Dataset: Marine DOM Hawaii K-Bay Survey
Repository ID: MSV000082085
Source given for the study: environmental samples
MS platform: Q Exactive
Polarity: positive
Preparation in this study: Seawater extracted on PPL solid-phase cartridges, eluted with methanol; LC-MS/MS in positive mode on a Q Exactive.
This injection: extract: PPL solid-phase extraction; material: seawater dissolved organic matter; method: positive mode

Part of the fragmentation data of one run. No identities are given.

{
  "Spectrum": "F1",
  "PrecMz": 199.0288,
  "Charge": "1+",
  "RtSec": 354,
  "ions": [[88.968, 89], [97.008, 157], [106.992, 448], [114.971, 45], [125.003, 1000], [125.961, 58], [128.951, 440], [135.945, 170], [146.961, 290], [153.956, 101], [158.003, 497], [158.961, 164], [176.013, 257], [176.981, 60]]
}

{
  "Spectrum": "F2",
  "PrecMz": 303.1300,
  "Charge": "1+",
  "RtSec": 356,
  "ions": [[215.082, 49], [223.169, 61], [228.090, 58], [229.097, 46], [229.133, 70], [243.113, 219], [257.129, 675], [257.153, 53], [258.108, 37], [258.134, 158], [285.123, 1000], [285.146, 38], [286.126, 252], [303.126, 172]]
}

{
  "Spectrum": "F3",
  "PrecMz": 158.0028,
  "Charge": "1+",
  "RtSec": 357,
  "ions": [[78.997, 93], [97.008, 411], [106.992, 444], [125.002, 1000], [128.951, 114], [135.945, 56], [146.961, 67], [148.018, 32], [153.956, 38]]
}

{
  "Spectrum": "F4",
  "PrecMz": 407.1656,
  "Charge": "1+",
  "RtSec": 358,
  "ions": [[107.086, 144], [301.179, 134], [327.158, 185], [343.155, 207], [343.190, 130], [345.170, 244], [361.165, 136], [371.187, 156], [373.166, 176], [389.159, 208], [389.197, 167], [390.160, 163], [391.177, 171], [407.161, 1000]]
}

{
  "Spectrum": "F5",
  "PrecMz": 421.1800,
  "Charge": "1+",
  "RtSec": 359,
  "ions": [[93.070, 94], [95.049, 160], [109.065, 98], [119.085, 148], [157.101, 84], [183.117, 82], [311.163, 148], [341.174, 137], [357.169, 128], [359.148, 149], [387.140, 96], [387.182, 89], [403.174, 175], [421.181, 1000]]
}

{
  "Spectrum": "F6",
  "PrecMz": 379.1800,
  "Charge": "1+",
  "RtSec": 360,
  "ions": [[83.049, 615], [227.143, 607], [255.139, 660], [287.165, 608], [297.148, 692], [299.163, 847], [315.158, 862], [333.170, 624], [343.155, 935], [345.132, 608], [345.169, 778], [361.165, 1000], [362.165, 877], [363.183, 897]]
}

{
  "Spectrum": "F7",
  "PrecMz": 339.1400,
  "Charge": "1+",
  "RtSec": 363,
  "ions": [[105.070, 35], [115.075, 30], [119.086, 37], [159.117, 32], [177.091, 31], [257.155, 31], [277.143, 38], [303.158, 37], [305.138, 48], [317.113, 1000], [321.169, 37], [323.149, 56], [335.123, 177], [339.142, 67]]
}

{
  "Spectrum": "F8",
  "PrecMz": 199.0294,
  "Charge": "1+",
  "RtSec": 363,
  "ions": [[78.997, 52], [88.969, 83], [97.008, 160], [106.992, 502], [114.971, 50], [125.003, 1000], [125.961, 56], [128.951, 436], [135.945, 163], [146.961, 298], [153.956, 106], [158.003, 508], [158.961, 161], [176.013, 310]]
}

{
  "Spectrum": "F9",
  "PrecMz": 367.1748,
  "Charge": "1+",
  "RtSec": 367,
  "ions": [[107.086, 606], [117.091, 684], [287.128, 635], [287.164, 576], [303.158, 577], [305.173, 635], [315.158, 651], [331.154, 580], [333.133, 640], [333.170, 887], [349.165, 673], [351.144, 631], [351.180, 660], [367.172, 1000]]
}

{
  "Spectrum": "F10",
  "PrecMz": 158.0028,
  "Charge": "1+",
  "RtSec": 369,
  "ions": [[78.997, 93], [97.008, 403], [106.992, 442], [125.003, 1000], [128.951, 106], [135.945, 50], [146.961, 74], [153.956, 37]]
}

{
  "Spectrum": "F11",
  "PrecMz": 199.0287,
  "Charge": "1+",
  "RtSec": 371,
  "ions": [[78.997, 50], [88.968, 77], [97.008, 152], [106.992, 479], [125.003, 1000], [125.961, 50], [128.951, 424], [135.945, 160], [146.961, 298], [153.956, 93], [158.003, 491], [158.961, 149], [176.013, 293], [176.981, 39]]
}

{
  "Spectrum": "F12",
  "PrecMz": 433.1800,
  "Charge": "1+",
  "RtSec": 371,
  "ions": [[93.070, 97], [107.085, 97], [109.065, 97], [119.086, 121], [145.101, 153], [157.101, 107], [187.111, 103], [209.132, 113], [239.143, 100], [281.152, 113], [369.169, 96], [415.171, 155], [416.173, 119], [433.181, 1000]]
}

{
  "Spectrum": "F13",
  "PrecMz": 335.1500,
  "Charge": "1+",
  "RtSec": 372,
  "ions": [[81.070, 173], [99.044, 163], [119.085, 173], [124.076, 156], [149.096, 170], [161.133, 169], [173.096, 174], [243.138, 267], [271.133, 190], [289.142, 232], [317.138, 233], [317.175, 270], [318.137, 161], [335.147, 1000]]
}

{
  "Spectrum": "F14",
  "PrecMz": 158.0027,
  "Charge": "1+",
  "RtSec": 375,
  "ions": [[78.997, 93], [97.008, 399], [106.992, 439], [125.003, 1000], [128.951, 109], [135.945, 48], [146.961, 68], [153.956, 35]]
}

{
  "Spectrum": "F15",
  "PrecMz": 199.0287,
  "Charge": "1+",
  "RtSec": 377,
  "ions": [[78.997, 48], [88.969, 71], [97.008, 156], [106.992, 497], [107.950, 41], [125.003, 1000], [125.961, 51], [128.951, 438], [135.945, 148], [146.961, 301], [153.956, 100], [158.003, 494], [158.961, 159], [176.013, 292]]
}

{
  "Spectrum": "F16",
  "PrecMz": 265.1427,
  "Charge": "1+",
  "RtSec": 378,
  "ions": [[87.044, 1000], [119.085, 185], [135.080, 185], [159.117, 150], [161.096, 153], [163.076, 299], [165.091, 165], [175.002, 306], [191.070, 860], [209.081, 204], [219.138, 169], [229.122, 232], [247.133, 460], [265.141, 960]]
}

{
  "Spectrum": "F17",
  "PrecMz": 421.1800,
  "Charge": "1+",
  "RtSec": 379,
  "ions": [[107.085, 118], [119.086, 117], [121.101, 124], [157.101, 122], [195.116, 115], [295.170, 128], [311.163, 115], [341.176, 183], [359.186, 183], [375.181, 200], [387.181, 216], [403.175, 229], [405.193, 214], [421.178, 1000]]
}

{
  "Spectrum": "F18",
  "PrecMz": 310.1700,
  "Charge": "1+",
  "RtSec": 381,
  "ions": [[107.086, 31], [121.101, 34], [135.117, 35], [140.038, 1000], [141.041, 45], [247.133, 46], [265.143, 44], [275.127, 32], [279.156, 58], [286.931, 41], [292.158, 159], [293.134, 52], [310.167, 47]]
}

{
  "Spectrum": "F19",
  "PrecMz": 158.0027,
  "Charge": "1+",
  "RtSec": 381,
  "ions": [[78.997, 106], [97.008, 433], [106.992, 446], [125.003, 1000], [128.951, 103], [135.945, 51], [146.961, 74], [153.956, 34]]
}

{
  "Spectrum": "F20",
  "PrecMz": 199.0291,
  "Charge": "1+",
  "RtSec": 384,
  "ions": [[88.968, 78], [97.008, 165], [106.992, 489], [107.950, 44], [125.003, 1000], [125.961, 50], [128.951, 456], [135.945, 151], [143.018, 57], [146.961, 304], [153.956, 97], [158.003, 484], [158.961, 151], [176.013, 304]]
}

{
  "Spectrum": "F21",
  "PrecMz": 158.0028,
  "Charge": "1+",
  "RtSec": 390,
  "ions": [[78.997, 99], [97.008, 408], [106.992, 433], [125.003, 1000], [128.951, 105], [135.945, 55], [146.961, 70], [153.956, 34]]
}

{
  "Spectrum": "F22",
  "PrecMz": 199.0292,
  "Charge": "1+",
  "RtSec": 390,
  "ions": [[88.969, 87], [97.008, 156], [106.992, 481], [125.003, 1000], [125.961, 51], [128.951, 436], [130.009, 59], [135.945, 154], [143.018, 53], [146.961, 269], [153.956, 94], [158.003, 520], [158.961, 152], [176.014, 304]]
}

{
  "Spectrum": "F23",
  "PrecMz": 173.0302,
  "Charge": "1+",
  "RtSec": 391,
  "ions": [[99.003, 126], [122.019, 608], [132.004, 213], [150.014, 1000], [151.018, 46]]
}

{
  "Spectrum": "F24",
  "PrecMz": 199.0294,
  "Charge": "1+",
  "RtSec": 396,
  "ions": [[78.997, 56], [88.968, 82], [97.008, 174], [106.992, 525], [107.951, 52], [125.003, 1000], [125.961, 51], [128.951, 426], [135.945, 155], [146.961, 307], [153.956, 112], [158.003, 503], [158.961, 161], [176.013, 310]]
}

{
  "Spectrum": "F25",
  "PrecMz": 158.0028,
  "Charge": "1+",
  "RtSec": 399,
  "ions": [[78.997, 86], [97.008, 425], [106.992, 440], [125.003, 1000], [128.951, 102], [135.945, 51], [146.961, 69], [153.956, 36]]
}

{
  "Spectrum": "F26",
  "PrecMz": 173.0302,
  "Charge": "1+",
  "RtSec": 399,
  "ions": [[99.003, 116], [122.019, 643], [132.004, 220], [150.014, 1000], [151.018, 36]]
}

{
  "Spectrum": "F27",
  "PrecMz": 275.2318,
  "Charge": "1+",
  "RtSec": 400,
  "ions": [[84.960, 51], [155.070, 94], [166.159, 51], [168.991, 303], [175.002, 110], [184.986, 208], [210.950, 234], [212.165, 1000], [213.168, 195], [228.961, 118], [229.121, 39], [230.118, 42], [234.952, 94], [253.085, 187]]
}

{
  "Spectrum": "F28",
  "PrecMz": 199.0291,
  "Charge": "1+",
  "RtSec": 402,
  "ions": [[78.997, 44], [88.969, 71], [97.008, 146], [106.992, 489], [125.003, 1000], [125.961, 56], [128.951, 418], [135.945, 156], [146.961, 293], [153.956, 97], [158.003, 494], [158.961, 163], [176.013, 295], [176.972, 43]]
}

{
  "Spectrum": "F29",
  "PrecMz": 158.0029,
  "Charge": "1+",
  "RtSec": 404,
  "ions": [[78.997, 93], [97.008, 422], [106.992, 422], [125.003, 1000], [128.951, 98], [135.945, 51], [146.961, 81], [153.956, 36]]
}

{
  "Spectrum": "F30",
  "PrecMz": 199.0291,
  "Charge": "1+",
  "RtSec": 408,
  "ions": [[88.968, 81], [97.008, 159], [106.992, 493], [107.950, 41], [114.971, 40], [125.003, 1000], [125.961, 55], [128.951, 422], [135.945, 145], [146.961, 290], [153.956, 102], [158.003, 535], [158.961, 143], [176.013, 312]]
}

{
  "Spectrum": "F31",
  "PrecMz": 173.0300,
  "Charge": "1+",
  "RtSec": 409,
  "ions": [[99.003, 110], [122.019, 606], [132.004, 207], [150.014, 1000], [151.018, 34], [173.030, 31]]
}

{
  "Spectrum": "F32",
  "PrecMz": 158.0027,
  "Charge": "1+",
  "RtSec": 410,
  "ions": [[78.997, 83], [97.008, 413], [106.992, 445], [125.003, 1000], [128.951, 105], [135.945, 51], [146.961, 68], [148.018, 30], [153.956, 35]]
}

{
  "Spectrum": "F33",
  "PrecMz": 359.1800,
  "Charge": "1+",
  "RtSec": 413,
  "ions": [[81.070, 69], [93.070, 77], [105.070, 116], [121.101, 133], [123.080, 68], [135.081, 73], [161.096, 89], [183.118, 68], [207.119, 67], [295.169, 72], [319.150, 125], [341.174, 127], [342.172, 109], [359.184, 1000]]
}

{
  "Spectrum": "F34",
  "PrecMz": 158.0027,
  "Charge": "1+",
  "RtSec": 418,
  "ions": [[78.997, 88], [97.008, 415], [106.992, 438], [125.003, 1000], [128.951, 98], [135.945, 51], [146.961, 69], [148.019, 31]]
}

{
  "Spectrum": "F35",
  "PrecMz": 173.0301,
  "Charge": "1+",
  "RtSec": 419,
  "ions": [[99.003, 111], [122.019, 642], [132.004, 216], [150.014, 1000], [151.018, 50]]
}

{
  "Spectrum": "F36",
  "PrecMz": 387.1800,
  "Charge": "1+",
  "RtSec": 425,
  "ions": [[93.070, 50], [109.065, 61], [123.081, 51], [133.101, 49], [151.076, 51], [195.117, 59], [197.133, 48], [247.134, 47], [303.157, 49], [347.146, 63], [347.184, 91], [353.158, 59], [364.908, 54], [387.177, 1000]]
}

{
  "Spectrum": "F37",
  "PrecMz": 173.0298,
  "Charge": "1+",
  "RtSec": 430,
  "ions": [[99.003, 125], [122.019, 624], [132.004, 223], [150.014, 1000], [151.018, 40], [173.030, 33]]
}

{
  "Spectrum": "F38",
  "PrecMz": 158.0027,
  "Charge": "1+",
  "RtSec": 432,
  "ions": [[78.997, 95], [97.008, 421], [106.992, 460], [125.003, 1000], [128.951, 103], [135.945, 50], [146.961, 77], [148.019, 35], [153.956, 42]]
}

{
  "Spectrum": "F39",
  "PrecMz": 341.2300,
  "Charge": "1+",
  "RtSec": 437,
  "ions": [[81.070, 18], [111.080, 17], [121.101, 25], [147.118, 19], [171.118, 19], [173.133, 17], [187.112, 18], [247.132, 17], [265.145, 22], [279.157, 25], [293.139, 17], [301.141, 17], [307.153, 49], [341.231, 1000]]
}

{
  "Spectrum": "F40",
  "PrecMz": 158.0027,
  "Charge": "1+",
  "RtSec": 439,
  "ions": [[78.997, 98], [97.008, 426], [106.992, 443], [125.003, 1000], [128.951, 98], [135.945, 48], [146.961, 70], [148.018, 34], [153.956, 40]]
}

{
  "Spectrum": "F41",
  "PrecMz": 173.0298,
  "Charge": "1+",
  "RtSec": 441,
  "ions": [[99.003, 102], [122.019, 612], [132.004, 199], [150.014, 1000], [151.018, 45]]
}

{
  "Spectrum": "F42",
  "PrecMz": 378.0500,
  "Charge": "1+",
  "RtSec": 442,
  "ions": [[107.086, 59], [124.049, 135], [135.080, 98], [137.058, 198], [150.088, 266], [193.120, 121], [220.131, 977], [221.135, 176], [251.148, 106], [315.158, 126], [333.169, 104], [343.153, 118], [361.164, 152], [378.054, 1000]]
}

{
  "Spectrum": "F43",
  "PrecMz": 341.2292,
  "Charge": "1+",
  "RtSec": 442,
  "ions": [[81.070, 10], [95.085, 12], [107.086, 10], [109.101, 11], [119.086, 11], [123.080, 10], [133.101, 16], [147.117, 9], [261.147, 10], [261.186, 14], [265.141, 10], [279.159, 13], [315.839, 9], [341.230, 1000]]
}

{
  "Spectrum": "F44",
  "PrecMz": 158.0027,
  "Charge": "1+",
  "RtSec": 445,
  "ions": [[78.997, 98], [97.008, 429], [106.992, 451], [125.003, 1000], [128.951, 90], [135.945, 50], [146.961, 71], [153.956, 39]]
}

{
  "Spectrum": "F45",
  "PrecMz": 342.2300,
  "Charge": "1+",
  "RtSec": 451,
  "ions": [[81.070, 96], [95.085, 61], [109.101, 70], [119.086, 52], [121.101, 73], [123.081, 78], [123.117, 54], [131.085, 65], [173.096, 65], [173.133, 63], [252.148, 51], [282.154, 54], [307.191, 68], [342.235, 1000]]
}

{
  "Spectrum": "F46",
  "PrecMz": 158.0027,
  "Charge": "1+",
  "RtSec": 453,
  "ions": [[78.997, 99], [97.008, 440], [106.992, 433], [125.003, 1000], [128.951, 100], [135.945, 52], [146.961, 70], [148.018, 35], [153.956, 38]]
}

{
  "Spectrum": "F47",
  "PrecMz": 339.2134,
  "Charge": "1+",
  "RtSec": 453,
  "ions": [[95.085, 76], [107.086, 70], [109.065, 53], [119.086, 69], [135.117, 52], [159.117, 51], [175.112, 59], [229.157, 63], [261.150, 59], [279.158, 49], [305.138, 66], [321.170, 84], [321.204, 54], [339.214, 1000]]
}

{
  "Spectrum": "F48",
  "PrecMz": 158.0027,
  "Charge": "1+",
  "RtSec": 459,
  "ions": [[78.997, 102], [97.008, 437], [106.992, 449], [125.002, 1000], [128.951, 97], [135.945, 44], [146.961, 59], [148.018, 32], [153.956, 41]]
}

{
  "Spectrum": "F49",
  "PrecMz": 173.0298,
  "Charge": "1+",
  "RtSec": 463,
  "ions": [[99.003, 116], [122.019, 617], [132.004, 200], [150.014, 1000], [151.018, 41], [173.030, 33]]
}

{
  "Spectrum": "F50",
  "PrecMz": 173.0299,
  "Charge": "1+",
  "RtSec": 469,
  "ions": [[99.003, 113], [122.019, 613], [132.004, 218], [150.014, 1000], [151.018, 42]]
}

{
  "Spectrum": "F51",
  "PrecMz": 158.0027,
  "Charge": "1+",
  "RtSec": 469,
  "ions": [[78.997, 94], [97.008, 411], [106.992, 422], [125.002, 1000], [128.951, 84], [135.945, 48], [146.961, 60], [153.956, 32]]
}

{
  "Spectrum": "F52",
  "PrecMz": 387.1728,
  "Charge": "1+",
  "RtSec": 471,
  "ions": [[77.886, 38], [85.029, 67], [89.059, 52], [99.044, 46], [126.871, 35], [194.877, 42], [201.127, 44], [252.107, 45], [302.969, 38], [346.898, 56], [347.182, 79], [387.174, 1000]]
}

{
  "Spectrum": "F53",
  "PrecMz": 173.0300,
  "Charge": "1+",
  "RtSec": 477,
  "ions": [[99.003, 114], [122.019, 613], [132.004, 206], [150.014, 1000], [151.018, 36], [173.030, 37]]
}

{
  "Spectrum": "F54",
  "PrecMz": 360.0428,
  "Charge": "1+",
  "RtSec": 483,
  "ions": [[81.019, 333], [94.026, 563], [95.034, 82], [108.042, 359], [136.037, 172], [150.089, 71], [151.097, 296], [164.104, 96], [166.084, 102], [179.092, 147], [190.120, 177], [205.143, 158], [233.139, 1000], [234.142, 187]]
}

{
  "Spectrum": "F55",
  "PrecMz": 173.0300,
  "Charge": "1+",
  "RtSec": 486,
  "ions": [[99.003, 125], [122.019, 591], [132.004, 217], [150.014, 1000], [151.018, 40], [173.030, 35]]
}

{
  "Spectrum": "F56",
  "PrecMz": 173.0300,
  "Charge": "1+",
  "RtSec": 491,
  "ions": [[99.003, 99], [122.019, 624], [132.004, 198], [150.014, 1000], [151.018, 42]]
}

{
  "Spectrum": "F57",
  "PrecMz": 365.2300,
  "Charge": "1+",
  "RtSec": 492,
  "ions": [[81.070, 55], [95.049, 39], [95.086, 50], [107.086, 51], [121.102, 47], [125.096, 65], [146.982, 56], [247.071, 39], [265.082, 103], [329.172, 62], [333.167, 43], [343.111, 51], [349.166, 43], [365.230, 1000]]
}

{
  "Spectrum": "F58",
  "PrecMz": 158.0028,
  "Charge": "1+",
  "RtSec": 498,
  "ions": [[78.997, 92], [90.977, 39], [97.008, 422], [102.091, 65], [106.992, 433], [125.003, 1000], [128.951, 91], [135.945, 45], [146.961, 68], [153.956, 35]]
}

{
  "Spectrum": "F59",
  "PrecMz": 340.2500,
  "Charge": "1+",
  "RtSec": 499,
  "ions": [[77.024, 15], [80.948, 22], [90.977, 15], [93.070, 18], [95.085, 30], [99.044, 17], [109.065, 22], [119.085, 14], [133.101, 20], [151.076, 14], [161.966, 14], [185.133, 15], [308.219, 19], [340.246, 1000]]
}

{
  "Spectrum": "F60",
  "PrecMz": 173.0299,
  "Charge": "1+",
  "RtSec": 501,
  "ions": [[99.003, 113], [122.019, 609], [132.004, 206], [150.014, 1000], [151.018, 46], [173.030, 35]]
}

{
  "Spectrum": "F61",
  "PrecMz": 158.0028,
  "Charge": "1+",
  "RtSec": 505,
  "ions": [[78.997, 83], [90.977, 37], [97.008, 421], [102.091, 60], [106.992, 436], [125.003, 1000], [128.951, 90], [135.945, 48], [146.961, 59], [153.956, 31]]
}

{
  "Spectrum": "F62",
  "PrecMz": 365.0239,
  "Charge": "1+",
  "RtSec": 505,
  "ions": [[81.070, 33], [83.049, 88], [107.086, 359], [123.080, 34], [125.096, 1000], [126.100, 105], [135.081, 38], [178.099, 83], [179.106, 86], [220.110, 38], [305.176, 34], [343.112, 34], [349.200, 37], [365.023, 33]]
}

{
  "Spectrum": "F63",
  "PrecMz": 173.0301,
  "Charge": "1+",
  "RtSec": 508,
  "ions": [[99.003, 105], [122.019, 632], [132.004, 220], [150.014, 1000], [151.019, 47], [173.030, 32]]
}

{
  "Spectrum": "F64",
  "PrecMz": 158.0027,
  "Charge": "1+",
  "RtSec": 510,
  "ions": [[78.997, 100], [90.977, 44], [97.008, 417], [102.091, 50], [106.992, 445], [125.003, 1000], [128.951, 90], [135.945, 45], [146.961, 71], [153.956, 34]]
}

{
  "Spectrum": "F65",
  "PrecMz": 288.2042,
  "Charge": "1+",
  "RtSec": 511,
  "ions": [[90.977, 167], [220.935, 58], [247.178, 1000], [248.181, 217]]
}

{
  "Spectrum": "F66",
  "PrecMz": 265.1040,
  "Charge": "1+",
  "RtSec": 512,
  "ions": [[100.112, 196], [225.196, 1000], [265.104, 204]]
}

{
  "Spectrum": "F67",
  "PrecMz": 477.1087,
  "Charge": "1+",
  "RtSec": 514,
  "ions": [[80.948, 37], [95.049, 38], [107.085, 38], [109.065, 35], [121.100, 46], [133.088, 36], [135.080, 38], [159.118, 54], [331.188, 43], [349.199, 1000], [350.201, 333], [437.145, 38], [465.148, 44], [477.111, 215]]
}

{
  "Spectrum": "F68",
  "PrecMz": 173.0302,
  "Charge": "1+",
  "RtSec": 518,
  "ions": [[99.003, 110], [122.019, 637], [132.004, 214], [150.014, 1000], [151.018, 48], [173.030, 32]]
}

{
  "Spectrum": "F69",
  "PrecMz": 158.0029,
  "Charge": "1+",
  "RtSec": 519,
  "ions": [[78.997, 88], [90.977, 40], [97.008, 417], [102.091, 44], [106.992, 432], [125.003, 1000], [128.951, 95], [135.945, 49], [146.961, 67], [148.018, 31], [153.956, 32]]
}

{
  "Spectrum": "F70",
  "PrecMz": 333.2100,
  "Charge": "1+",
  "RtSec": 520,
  "ions": [[97.065, 538], [107.086, 536], [109.101, 543], [119.086, 724], [121.101, 580], [169.101, 564], [173.133, 832], [185.132, 610], [245.213, 550], [256.757, 472], [293.171, 745], [315.159, 604], [315.194, 1000], [316.198, 507]]
}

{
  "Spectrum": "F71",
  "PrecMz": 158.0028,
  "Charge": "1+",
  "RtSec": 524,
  "ions": [[78.997, 100], [90.977, 47], [97.008, 445], [102.091, 48], [106.992, 433], [125.003, 1000], [128.951, 97], [135.945, 43], [146.961, 56], [148.018, 38], [153.956, 30]]
}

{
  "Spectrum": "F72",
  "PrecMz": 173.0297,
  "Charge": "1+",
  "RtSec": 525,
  "ions": [[99.003, 114], [122.019, 609], [132.004, 222], [150.014, 1000], [151.018, 39], [173.030, 31]]
}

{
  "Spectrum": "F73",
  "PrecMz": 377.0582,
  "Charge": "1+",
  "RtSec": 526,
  "ions": [[109.101, 184], [121.102, 31], [123.080, 35], [127.112, 73], [151.112, 85], [209.154, 98], [249.146, 1000], [250.149, 229], [337.177, 67], [377.059, 390]]
}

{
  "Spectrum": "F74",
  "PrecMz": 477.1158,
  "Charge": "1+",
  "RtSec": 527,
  "ions": [[83.086, 97], [112.076, 131], [137.057, 357], [140.069, 134], [144.102, 136], [147.057, 462], [210.112, 101], [232.927, 263], [235.131, 285], [242.137, 102], [349.160, 109], [349.199, 1000], [350.201, 346], [477.112, 767]]
}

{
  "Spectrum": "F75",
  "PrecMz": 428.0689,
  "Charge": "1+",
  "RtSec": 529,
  "ions": [[95.049, 33], [300.156, 1000], [301.160, 236], [355.070, 83], [428.070, 930]]
}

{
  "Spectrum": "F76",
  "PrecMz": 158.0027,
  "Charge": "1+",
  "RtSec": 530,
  "ions": [[78.997, 94], [90.977, 48], [97.008, 419], [102.091, 47], [106.992, 445], [125.003, 1000], [128.951, 83], [135.945, 40], [146.961, 64], [148.019, 31]]
}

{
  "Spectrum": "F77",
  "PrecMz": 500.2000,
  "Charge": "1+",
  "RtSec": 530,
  "ions": [[78.052, 48], [90.976, 62], [146.082, 278], [151.073, 71], [259.068, 58], [264.121, 253], [321.129, 51], [357.107, 332], [364.421, 53], [372.121, 87], [373.200, 65], [500.203, 1000]]
}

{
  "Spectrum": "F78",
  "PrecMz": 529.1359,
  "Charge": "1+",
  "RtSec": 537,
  "ions": [[84.960, 78], [197.013, 42], [207.032, 68], [225.044, 437], [226.047, 53], [243.054, 145], [251.022, 350], [269.033, 570], [270.036, 72], [307.048, 1000], [308.052, 180], [325.059, 617], [326.062, 105], [348.074, 49]]
}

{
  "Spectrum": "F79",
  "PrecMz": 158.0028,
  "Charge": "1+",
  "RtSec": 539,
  "ions": [[78.997, 88], [90.977, 51], [97.008, 426], [102.091, 43], [106.992, 450], [125.003, 1000], [128.951, 87], [135.945, 39], [146.961, 68], [153.956, 32]]
}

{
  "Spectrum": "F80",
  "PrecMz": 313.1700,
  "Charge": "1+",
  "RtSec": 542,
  "ions": [[95.086, 670], [108.032, 681], [109.101, 570], [121.101, 717], [124.088, 557], [159.079, 806], [183.116, 573], [240.123, 912], [268.097, 708], [278.172, 1000], [279.230, 645]]
}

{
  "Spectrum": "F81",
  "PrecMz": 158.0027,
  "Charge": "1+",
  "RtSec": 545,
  "ions": [[78.997, 100], [90.977, 55], [97.008, 398], [102.091, 47], [106.992, 441], [125.002, 1000], [128.951, 86], [135.945, 42], [146.961, 63], [148.018, 31], [153.956, 37]]
}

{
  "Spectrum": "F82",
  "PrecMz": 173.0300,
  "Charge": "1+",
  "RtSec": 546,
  "ions": [[99.003, 103], [122.019, 627], [132.004, 227], [150.014, 1000], [151.018, 36], [173.030, 34]]
}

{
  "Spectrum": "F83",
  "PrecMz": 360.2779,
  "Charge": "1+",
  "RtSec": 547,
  "ions": [[81.070, 429], [95.085, 630], [107.085, 531], [123.118, 413], [124.119, 451], [136.038, 452], [147.080, 439], [149.096, 573], [159.081, 647], [187.112, 459], [265.180, 1000], [343.189, 962]]
}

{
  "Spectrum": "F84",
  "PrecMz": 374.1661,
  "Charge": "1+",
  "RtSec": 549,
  "ions": [[84.081, 348], [90.977, 45], [130.086, 1000], [131.090, 86], [374.162, 43]]
}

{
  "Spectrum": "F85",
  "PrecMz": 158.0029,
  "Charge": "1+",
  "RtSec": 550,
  "ions": [[78.997, 94], [90.977, 76], [97.008, 431], [102.091, 60], [106.992, 438], [125.003, 1000], [128.951, 86], [135.945, 48], [146.961, 71], [148.018, 37], [153.956, 34]]
}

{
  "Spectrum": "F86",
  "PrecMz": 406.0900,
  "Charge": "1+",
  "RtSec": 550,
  "ions": [[246.146, 225], [247.150, 54], [248.161, 54], [264.157, 78], [278.172, 1000], [279.176, 224]]
}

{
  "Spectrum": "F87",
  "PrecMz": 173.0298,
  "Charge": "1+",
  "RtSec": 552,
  "ions": [[99.003, 116], [122.019, 589], [132.003, 222], [150.014, 1000], [151.018, 46], [173.030, 33]]
}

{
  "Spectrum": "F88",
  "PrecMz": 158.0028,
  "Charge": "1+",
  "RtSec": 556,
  "ions": [[78.997, 88], [90.977, 98], [97.008, 419], [102.091, 80], [106.992, 442], [125.003, 1000], [128.951, 88], [135.945, 38], [146.961, 60], [148.019, 30], [153.956, 34]]
}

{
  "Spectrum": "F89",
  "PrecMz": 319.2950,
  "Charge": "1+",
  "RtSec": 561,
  "ions": [[95.086, 45], [109.101, 36], [175.148, 34], [210.185, 157], [211.189, 30], [225.185, 34], [242.211, 1000], [243.215, 206], [255.243, 79]]
}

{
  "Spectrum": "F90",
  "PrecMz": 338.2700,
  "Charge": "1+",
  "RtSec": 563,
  "ions": [[95.086, 9], [109.101, 20], [131.085, 10], [296.149, 16], [324.150, 19], [338.266, 1000]]
}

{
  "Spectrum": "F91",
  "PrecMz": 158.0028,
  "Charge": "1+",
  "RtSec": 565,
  "ions": [[78.997, 93], [90.977, 159], [97.008, 420], [102.091, 126], [106.992, 426], [117.959, 31], [125.003, 1000], [128.951, 83], [135.945, 37], [146.961, 56]]
}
